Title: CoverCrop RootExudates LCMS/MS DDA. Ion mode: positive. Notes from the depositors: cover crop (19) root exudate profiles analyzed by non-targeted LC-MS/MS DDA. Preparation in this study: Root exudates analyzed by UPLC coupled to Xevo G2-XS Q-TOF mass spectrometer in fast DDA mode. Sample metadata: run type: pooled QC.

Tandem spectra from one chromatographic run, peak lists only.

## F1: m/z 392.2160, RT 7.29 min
135.0797	397
195.1891	312
205.1229	526
267.8665	999
301.1940	387
311.0681	354
333.2574	526
347.1554	354
351.1931	505
375.1924	322

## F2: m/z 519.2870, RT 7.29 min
241.1792	362
296.1162	209
392.2249	319
432.0103	166
433.1615	168
447.2814	727
447.3037	999
447.3170	313
448.3064	255
461.1483	344

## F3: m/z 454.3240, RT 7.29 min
121.0999	280
123.1257	506
141.1075	315
208.1344	333
208.2078	387
226.2198	999
244.2245	232
372.2739	517
387.1642	339
437.2991	244

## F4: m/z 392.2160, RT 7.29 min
126.1362	488
156.0437	322
175.1568	582
203.1480	353
247.0508	364
254.1815	333
265.1295	301
292.2425	343
347.1900	999
374.2680	416

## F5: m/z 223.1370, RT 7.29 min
56.9678	104
97.9513	336
97.9713	999
131.0874	99
149.1054	87
151.0619	99
178.9998	94
191.0133	119
193.0987	114
208.1047	97

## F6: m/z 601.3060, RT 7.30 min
89.0616	349
361.2051	360
395.0783	648
396.0824	813
436.6654	395
561.2538	442
565.2556	898
572.3020	999
584.1058	383
592.3099	511

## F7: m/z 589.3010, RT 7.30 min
122.0448	77
207.0699	77
233.1754	123
271.1901	57
283.1813	60
441.1624	60
508.7262	63
558.3145	70
567.3307	67
589.3054	999

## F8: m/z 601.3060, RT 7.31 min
157.0642	90
261.1155	58
377.0182	112
453.1358	51
504.2888	48
517.7402	67
572.3092	64
592.3108	73
593.3112	68
601.3027	999

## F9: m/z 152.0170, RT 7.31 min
69.9926	542
70.9960	999
78.0425	117
82.0632	194
93.0666	208
97.9522	249
98.9662	226
109.0881	113
124.9555	100
124.9621	356

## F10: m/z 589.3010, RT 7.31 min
289.1692	984
324.1683	620
325.2262	712
354.1372	772
403.0029	848
424.2541	697
503.2402	727
549.2458	999
571.7877	757
580.3120	862

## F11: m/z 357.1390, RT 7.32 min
79.9932	985
121.1046	940
195.1221	602
204.1162	588
206.1032	573
237.1237	544
242.1853	602
263.1803	985
317.1830	500
317.2180	999

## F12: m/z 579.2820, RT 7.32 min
133.0928	396
149.0309	534
265.1050	362
266.2656	646
368.1548	999
425.3286	517
503.2156	594
550.2937	465
562.3055	551
567.8000	500
